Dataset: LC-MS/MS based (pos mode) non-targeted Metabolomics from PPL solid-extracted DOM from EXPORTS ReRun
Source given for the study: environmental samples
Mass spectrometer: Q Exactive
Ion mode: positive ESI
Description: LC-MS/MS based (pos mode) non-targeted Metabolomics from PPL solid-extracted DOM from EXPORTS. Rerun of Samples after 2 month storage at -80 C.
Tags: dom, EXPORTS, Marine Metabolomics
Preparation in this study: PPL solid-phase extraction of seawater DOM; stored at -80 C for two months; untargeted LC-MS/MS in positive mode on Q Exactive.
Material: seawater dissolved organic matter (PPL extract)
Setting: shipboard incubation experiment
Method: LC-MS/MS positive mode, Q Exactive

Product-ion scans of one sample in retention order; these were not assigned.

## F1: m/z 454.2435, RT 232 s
strong (>30%): 74.097
medium (5-30%): 57.071 218.493
weak (<5%): 151.308 303.326

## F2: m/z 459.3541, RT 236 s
strong (>30%): 74.097
medium (5-30%): 57.070 75.100 114.091 219.864 227.175 273.017 386.262 399.944

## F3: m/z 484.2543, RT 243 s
strong (>30%): 74.097
medium (5-30%): 57.071
weak (<5%): 55.974 401.909

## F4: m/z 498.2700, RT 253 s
strong (>30%): 74.097
medium (5-30%): 57.070
weak (<5%): 71.001 77.102 303.308

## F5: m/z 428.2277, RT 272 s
strong (>30%): 74.097
medium (5-30%): 57.071 219.131 428.230
weak (<5%): 89.994 219.105 303.315

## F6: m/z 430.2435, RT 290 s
strong (>30%): 74.097
medium (5-30%): 57.070
weak (<5%): 303.339 387.679

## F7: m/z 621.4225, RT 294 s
strong (>30%): 74.097 183.162
medium (5-30%): 147.185 185.159 303.332
weak (<5%): 51.896 110.021 110.030 379.145

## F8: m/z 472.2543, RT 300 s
strong (>30%): 74.097
medium (5-30%): 57.070 218.780
weak (<5%): 52.978 129.846 165.851 174.833 273.272

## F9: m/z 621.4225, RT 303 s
strong (>30%): 74.097 183.162
medium (5-30%): 185.159
weak (<5%): 62.974 287.244 604.386

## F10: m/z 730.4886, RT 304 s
strong (>30%): 74.097 183.162
medium (5-30%): 147.185 185.159 228.113 292.229 526.061

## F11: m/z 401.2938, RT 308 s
strong (>30%): 74.097
medium (5-30%): 183.163 218.243
weak (<5%): 57.070 107.085 145.101 147.185 163.075 327.121 355.151

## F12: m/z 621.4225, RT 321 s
strong (>30%): 74.097 183.162
medium (5-30%): 147.185 185.159
weak (<5%): 605.662

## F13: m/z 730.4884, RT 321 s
strong (>30%): 74.097 183.162
medium (5-30%): 147.185 185.159 218.074 292.227
weak (<5%): 303.313 319.035 385.038 391.153

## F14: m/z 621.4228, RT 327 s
strong (>30%): 74.097 183.162
medium (5-30%): 147.185 185.159
weak (<5%): 67.994 99.110 114.092 184.864 263.793 562.237

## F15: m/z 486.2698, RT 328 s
strong (>30%): 74.097
medium (5-30%): 57.071 218.080
weak (<5%): 90.100 95.086 121.864 163.900 303.319 354.143 390.240

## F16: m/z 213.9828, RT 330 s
strong (>30%): 131.930 149.940
medium (5-30%): 90.903 95.049 141.000 158.027 172.956 208.955
weak (<5%): 54.062 167.951

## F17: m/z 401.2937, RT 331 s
strong (>30%): 74.097
medium (5-30%): 183.162 217.984
weak (<5%): 57.071 67.011 75.100 105.070 123.081 147.186 378.458

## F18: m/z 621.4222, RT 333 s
strong (>30%): 74.097 183.162
medium (5-30%): 147.186 185.158 303.310
weak (<5%): 57.071 236.872 303.344 335.337 565.517

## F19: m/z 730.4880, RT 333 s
strong (>30%): 74.097 183.162
medium (5-30%): 147.185 185.158 219.017 219.043 292.226
weak (<5%): 321.748 567.123 652.708

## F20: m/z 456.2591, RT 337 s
strong (>30%): 74.097
medium (5-30%): 57.071 217.781
weak (<5%): 51.037 51.970 125.935 303.319 303.351 305.283

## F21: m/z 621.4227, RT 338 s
strong (>30%): 74.097 183.162
medium (5-30%): 147.186 185.159
weak (<5%): 55.046 92.006 303.309 303.343 492.830 511.409

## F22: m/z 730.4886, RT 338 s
strong (>30%): 74.097 183.162
medium (5-30%): 147.186 185.159 218.922 303.336
weak (<5%): 185.210 294.223 325.823 647.778

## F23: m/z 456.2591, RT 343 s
strong (>30%): 74.097
medium (5-30%): 57.071
weak (<5%): 87.076 272.132

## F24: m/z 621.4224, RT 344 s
strong (>30%): 74.097 183.162
medium (5-30%): 147.185 185.159 303.316
weak (<5%): 59.895 112.842 303.351 428.886 490.508

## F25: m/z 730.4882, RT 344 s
strong (>30%): 74.097 183.162
medium (5-30%): 147.185 185.160 292.228
weak (<5%): 292.110 325.783 381.400 493.892 569.868

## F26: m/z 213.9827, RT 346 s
strong (>30%): 131.930 149.940
medium (5-30%): 90.904 95.049 141.000 158.027 167.951 172.956
weak (<5%): 83.930 147.845

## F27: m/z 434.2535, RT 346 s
strong (>30%): 74.097
medium (5-30%): 57.071
weak (<5%): 159.081 221.886

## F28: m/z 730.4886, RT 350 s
strong (>30%): 74.097 183.162
medium (5-30%): 147.186 185.159 217.043 217.069 292.227 303.336
weak (<5%): 111.938 233.847

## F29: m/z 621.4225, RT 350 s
strong (>30%): 74.097 183.162
medium (5-30%): 147.186 185.159 218.011
weak (<5%): 57.071 80.008 295.317 303.341 478.331

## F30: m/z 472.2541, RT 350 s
strong (>30%): 74.097
medium (5-30%): 57.071 218.145
weak (<5%): 303.323 313.900 387.731

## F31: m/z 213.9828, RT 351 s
strong (>30%): 131.930 149.941
medium (5-30%): 85.946 90.904 95.050 119.951 141.001 158.028 167.951 172.957

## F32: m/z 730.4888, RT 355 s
strong (>30%): 74.097 183.162
medium (5-30%): 147.186 185.160 217.872
weak (<5%): 52.016 57.071 217.847 303.330 574.055

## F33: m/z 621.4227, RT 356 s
strong (>30%): 74.097 183.162
medium (5-30%): 147.186 185.160

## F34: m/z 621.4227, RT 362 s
strong (>30%): 74.097 183.162
medium (5-30%): 147.185 185.159
weak (<5%): 57.070 75.100 196.170 303.307

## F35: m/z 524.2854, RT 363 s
strong (>30%): 74.097
medium (5-30%): 57.071 218.136
weak (<5%): 60.914 161.097 161.989 303.330 348.333

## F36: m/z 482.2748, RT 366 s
strong (>30%): 74.097
medium (5-30%): 57.071
weak (<5%): 91.119 303.323

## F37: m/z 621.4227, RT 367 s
strong (>30%): 74.097 183.163
medium (5-30%): 147.185 185.159
weak (<5%): 210.769 296.126 311.984

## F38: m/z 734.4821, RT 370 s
strong (>30%): 74.097 183.162 185.160
medium (5-30%): 142.010 147.186

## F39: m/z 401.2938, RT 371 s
strong (>30%): 74.097
medium (5-30%): 183.163 218.232
weak (<5%): 57.070 69.070 147.186 221.132 303.346

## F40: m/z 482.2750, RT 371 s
strong (>30%): 74.097
medium (5-30%): 57.071 218.108
weak (<5%): 84.966 176.156 303.343 312.131

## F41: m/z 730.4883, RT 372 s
strong (>30%): 74.097 183.162
medium (5-30%): 147.185 185.159 218.025 292.227
weak (<5%): 135.855 293.960 303.318 362.126

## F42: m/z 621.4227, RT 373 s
strong (>30%): 74.097 183.162
medium (5-30%): 147.185 185.160
weak (<5%): 106.025 202.028 303.337 493.334 566.687

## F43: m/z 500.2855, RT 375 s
strong (>30%): 74.097
medium (5-30%): 57.070 218.612
weak (<5%): 55.121 56.312 57.321 91.101 107.443 111.205

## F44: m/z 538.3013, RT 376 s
strong (>30%): 74.097
medium (5-30%): 57.071
weak (<5%): 71.053 86.068 161.926 207.805 303.319 461.280 464.079

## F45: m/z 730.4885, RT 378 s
strong (>30%): 74.097 183.162
medium (5-30%): 147.185 185.159 218.025
weak (<5%): 210.860 217.999 292.228 303.332 401.296

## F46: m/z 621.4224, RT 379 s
strong (>30%): 74.097 183.162
medium (5-30%): 147.186 185.159 222.242
weak (<5%): 57.070 120.111 363.147 422.330 597.121

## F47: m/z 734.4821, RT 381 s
strong (>30%): 74.097 183.162 185.159 219.147
medium (5-30%): 147.185 219.167 303.318 431.061 505.426 690.422

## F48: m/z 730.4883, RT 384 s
strong (>30%): 74.097 183.162
medium (5-30%): 147.186 185.159 218.000 218.026 292.229
weak (<5%): 303.344 401.296 403.289

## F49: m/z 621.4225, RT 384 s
strong (>30%): 74.097 183.162
medium (5-30%): 147.186 185.159
weak (<5%): 75.100 125.118 222.239 222.260 417.220 509.357

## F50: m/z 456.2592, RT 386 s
strong (>30%): 74.097
medium (5-30%): 57.071 218.542
weak (<5%): 51.661 74.536 138.343 406.487

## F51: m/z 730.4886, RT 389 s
strong (>30%): 74.097 183.162
medium (5-30%): 147.186 185.159 218.002
weak (<5%): 251.145 292.226 294.223 303.331 544.135

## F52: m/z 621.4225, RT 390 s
strong (>30%): 74.097 183.162
medium (5-30%): 147.185 185.159
weak (<5%): 50.915 120.985 222.245 222.266 537.682

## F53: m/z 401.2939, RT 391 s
strong (>30%): 74.097
medium (5-30%): 183.163
weak (<5%): 57.071 74.899 147.186 262.748 303.340

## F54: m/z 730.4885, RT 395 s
strong (>30%): 74.097 183.162
medium (5-30%): 147.185 185.159 217.809
weak (<5%): 202.978 292.230 303.329 327.063 449.419

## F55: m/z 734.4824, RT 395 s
strong (>30%): 74.097 183.162 185.159
medium (5-30%): 118.919 147.186 222.967
weak (<5%): 127.112

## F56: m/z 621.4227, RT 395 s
strong (>30%): 74.097 183.162
medium (5-30%): 147.185 185.159 217.983
weak (<5%): 57.071 59.931 222.977 303.336 549.589

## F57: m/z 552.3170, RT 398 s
strong (>30%): 74.097
medium (5-30%): 57.071
weak (<5%): 215.746 303.317

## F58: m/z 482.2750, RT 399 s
strong (>30%): 74.097
medium (5-30%): 57.071
weak (<5%): 303.343 315.022 426.029

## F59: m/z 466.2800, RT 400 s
strong (>30%): 74.097
medium (5-30%): 57.070 217.854
weak (<5%): 51.954 128.013 240.735 247.225 303.340

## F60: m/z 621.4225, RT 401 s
strong (>30%): 74.097 183.162
medium (5-30%): 147.186 185.159
weak (<5%): 90.916 237.218 303.331 570.484

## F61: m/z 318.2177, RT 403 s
strong (>30%): 74.097
medium (5-30%): 57.070 100.061 220.772 245.127
weak (<5%): 172.045

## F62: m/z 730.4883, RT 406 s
strong (>30%): 74.097 183.162
medium (5-30%): 147.186 185.159
weak (<5%): 292.228 403.290 580.175 627.018

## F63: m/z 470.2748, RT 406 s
strong (>30%): 74.097
medium (5-30%): 57.070 230.940
weak (<5%): 69.095

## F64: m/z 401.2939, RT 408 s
strong (>30%): 74.097
medium (5-30%): 183.162 218.145
weak (<5%): 55.055 57.071 83.086 111.044 129.055 147.186 201.113

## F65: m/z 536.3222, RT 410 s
strong (>30%): 74.097
medium (5-30%): 57.071 217.744 217.770 303.331
weak (<5%): 198.017 313.011

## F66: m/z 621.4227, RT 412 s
strong (>30%): 74.097 183.162
medium (5-30%): 147.185 185.159
weak (<5%): 141.881 178.964 211.995 303.323 354.968 439.693

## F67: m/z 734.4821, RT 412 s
strong (>30%): 74.097 183.162 185.159
medium (5-30%): 147.186

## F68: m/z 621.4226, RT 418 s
strong (>30%): 74.097 183.162
medium (5-30%): 147.185 185.159
weak (<5%): 303.314 303.349 303.891 422.803 481.989 587.658

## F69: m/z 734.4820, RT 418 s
strong (>30%): 74.097 183.162 185.159
medium (5-30%): 147.185 218.255
weak (<5%): 74.042 99.991 163.827

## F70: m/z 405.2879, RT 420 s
strong (>30%): 74.097
medium (5-30%): 171.118 185.160 339.247

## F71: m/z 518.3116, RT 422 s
strong (>30%): 74.097
medium (5-30%): 57.070 79.028 303.343

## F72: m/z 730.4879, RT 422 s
strong (>30%): 74.097 183.162
medium (5-30%): 147.186 185.159 218.145
weak (<5%): 57.071 292.227 294.225 303.330 403.287

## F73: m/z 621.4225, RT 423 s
strong (>30%): 74.097 183.162
medium (5-30%): 147.186 185.160 219.177
weak (<5%): 57.071 237.087 303.325 470.672 489.852

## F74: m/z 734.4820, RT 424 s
strong (>30%): 74.097 183.162 185.159
medium (5-30%): 147.185 217.884 217.911 294.224
weak (<5%): 267.305 303.317

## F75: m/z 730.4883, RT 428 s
strong (>30%): 74.097 183.162
medium (5-30%): 147.186 185.159 217.770
weak (<5%): 57.070 292.226 294.225 401.296 403.292

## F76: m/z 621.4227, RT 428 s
strong (>30%): 74.097 183.162
medium (5-30%): 147.186 185.159 222.142
weak (<5%): 99.956 270.292 292.984 393.094 492.845

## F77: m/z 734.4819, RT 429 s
strong (>30%): 74.097 183.162 185.159
medium (5-30%): 131.018 147.185 217.874 217.899 303.332 461.355 665.233

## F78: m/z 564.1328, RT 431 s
strong (>30%): 74.097
medium (5-30%): 57.071 218.002 218.029 303.340
weak (<5%): 63.950 138.934

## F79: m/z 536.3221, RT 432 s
strong (>30%): 74.097
medium (5-30%): 57.070 303.327 434.343
weak (<5%): 78.090 130.079

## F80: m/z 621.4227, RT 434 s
strong (>30%): 74.097 183.162
medium (5-30%): 147.186 185.159
weak (<5%): 57.071 153.128 181.852 222.139 222.159 413.271

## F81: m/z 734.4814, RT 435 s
strong (>30%): 74.097 183.163 185.159
medium (5-30%): 147.186 217.874 217.900 303.324 400.200
weak (<5%): 152.120 228.183

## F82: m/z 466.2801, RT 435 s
strong (>30%): 74.097
medium (5-30%): 57.071 218.278
weak (<5%): 142.178 303.343

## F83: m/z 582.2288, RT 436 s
strong (>30%): 74.097
medium (5-30%): 57.071 219.893
weak (<5%): 79.018 155.047 228.188 273.949 278.035 330.297

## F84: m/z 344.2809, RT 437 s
strong (>30%): 74.097
medium (5-30%): 57.070 217.985
weak (<5%): 51.995 52.015 88.079 261.990 296.825 303.323

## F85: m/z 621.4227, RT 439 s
strong (>30%): 74.097 183.162
medium (5-30%): 147.185 185.159
weak (<5%): 57.071 222.133 222.155

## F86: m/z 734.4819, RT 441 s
strong (>30%): 74.097 183.163 185.159 217.888
medium (5-30%): 147.185 222.102 303.342 449.499 473.196
weak (<5%): 101.039

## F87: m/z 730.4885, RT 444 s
strong (>30%): 74.097 183.162
medium (5-30%): 147.186 185.159 292.227
weak (<5%): 72.898 77.000 228.120 401.293

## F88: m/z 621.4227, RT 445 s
strong (>30%): 74.097 183.162
medium (5-30%): 147.186 185.159
weak (<5%): 53.077 184.167 215.872 332.267 360.378 403.735

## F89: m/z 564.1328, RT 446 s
strong (>30%): 74.097
medium (5-30%): 57.070 61.971 219.217 303.331 489.004

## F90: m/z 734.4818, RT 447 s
strong (>30%): 74.097 183.162 185.159 217.871
medium (5-30%): 147.186 303.324
weak (<5%): 89.975 515.932

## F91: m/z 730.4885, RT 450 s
strong (>30%): 74.097 183.162
medium (5-30%): 147.186 185.160 292.229
weak (<5%): 57.071 218.125 218.151 231.925 714.018

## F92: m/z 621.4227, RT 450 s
strong (>30%): 74.097 183.162
medium (5-30%): 147.186 185.159
weak (<5%): 55.998 57.071 334.802

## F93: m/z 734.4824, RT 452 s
strong (>30%): 74.097 183.162 185.159 217.885
medium (5-30%): 147.186 303.334
weak (<5%): 130.941 392.120 433.268 449.700

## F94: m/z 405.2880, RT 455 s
strong (>30%): 74.097
medium (5-30%): 57.071 185.159 218.121 218.148
weak (<5%): 398.198

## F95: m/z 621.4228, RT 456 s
strong (>30%): 74.097 183.162
medium (5-30%): 147.185 185.159
weak (<5%): 128.896 250.739 303.316 515.920

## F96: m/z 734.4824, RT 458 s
strong (>30%): 74.097 183.163 185.159 217.874
medium (5-30%): 136.915 147.185 198.086 294.221 303.328 341.778

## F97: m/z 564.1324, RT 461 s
strong (>30%): 74.097
medium (5-30%): 57.006 57.071 136.959 149.066 303.326
weak (<5%): 385.892

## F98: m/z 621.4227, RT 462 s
strong (>30%): 74.097 183.162
medium (5-30%): 147.185 185.159 218.132
weak (<5%): 303.325

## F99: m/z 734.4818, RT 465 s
strong (>30%): 74.097 183.162 185.159
medium (5-30%): 147.185 186.162 222.972 222.996 498.501 639.849 695.424

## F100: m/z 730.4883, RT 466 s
strong (>30%): 74.097 183.162
medium (5-30%): 147.186 185.159
weak (<5%): 149.164 292.227 294.226 401.299 403.289 603.696

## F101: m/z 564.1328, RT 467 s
strong (>30%): 74.097
medium (5-30%): 57.071 218.763 274.900
weak (<5%): 251.958

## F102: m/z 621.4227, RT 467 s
strong (>30%): 74.097 183.162
medium (5-30%): 147.186 185.159
weak (<5%): 57.071 99.945 290.860 303.340

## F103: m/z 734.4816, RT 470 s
strong (>30%): 74.097 183.163 185.159
medium (5-30%): 147.186 217.954 217.981 303.336 473.722 627.859 708.782

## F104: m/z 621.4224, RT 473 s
strong (>30%): 74.097 183.162
medium (5-30%): 147.185 185.158 217.031
weak (<5%): 53.893 116.007 284.237 303.322

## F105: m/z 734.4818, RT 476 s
strong (>30%): 74.097 183.162 185.159
medium (5-30%): 147.186 697.329

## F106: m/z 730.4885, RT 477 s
strong (>30%): 74.097 183.162
medium (5-30%): 147.186 185.159
weak (<5%): 184.167 200.026 292.226 294.228 401.295 403.286

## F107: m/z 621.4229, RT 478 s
strong (>30%): 74.097 183.162
medium (5-30%): 147.186 185.159
weak (<5%): 57.071 85.937 196.239 303.326

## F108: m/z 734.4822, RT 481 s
strong (>30%): 74.097 183.162 185.159
medium (5-30%): 147.186 224.260 541.656
weak (<5%): 100.080 294.227

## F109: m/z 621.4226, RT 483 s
strong (>30%): 74.097 183.162
medium (5-30%): 147.186 185.159 219.964
weak (<5%): 57.071 289.025 303.330 333.323 591.641

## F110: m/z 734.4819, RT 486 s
strong (>30%): 74.097 183.162 185.159
medium (5-30%): 147.185 174.829 219.037 219.064 303.321 694.357
weak (<5%): 276.713

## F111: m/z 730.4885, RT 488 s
strong (>30%): 74.097 183.162
medium (5-30%): 147.186 185.160 221.935
weak (<5%): 199.059 292.227 401.292 403.292

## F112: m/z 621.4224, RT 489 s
strong (>30%): 74.097 183.163
medium (5-30%): 147.186 185.159
weak (<5%): 54.991 223.757 303.334 614.733 621.413

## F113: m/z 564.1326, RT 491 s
strong (>30%): 74.097 217.262
medium (5-30%): 57.071 202.961 216.171 303.334
weak (<5%): 102.137 537.646

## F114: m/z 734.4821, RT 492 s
strong (>30%): 74.097 183.162 185.159
medium (5-30%): 147.186 154.845 249.758 303.318
weak (<5%): 73.900 106.062 409.928

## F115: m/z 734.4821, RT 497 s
strong (>30%): 74.097 183.163 185.159
medium (5-30%): 74.013 75.100 147.185 223.206
weak (<5%): 134.856 671.724

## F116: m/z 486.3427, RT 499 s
strong (>30%): 74.097
medium (5-30%): 64.820 81.452 96.331 98.518 100.789 220.364 220.389 222.323 223.043

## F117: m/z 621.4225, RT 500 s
strong (>30%): 74.097 183.162
medium (5-30%): 147.186 185.159 621.419
weak (<5%): 220.005 220.030 413.089 434.042 509.134

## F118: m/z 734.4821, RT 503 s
strong (>30%): 74.097 183.162 185.159
medium (5-30%): 147.185 303.329
weak (<5%): 69.901 184.165 271.848 477.851 660.621
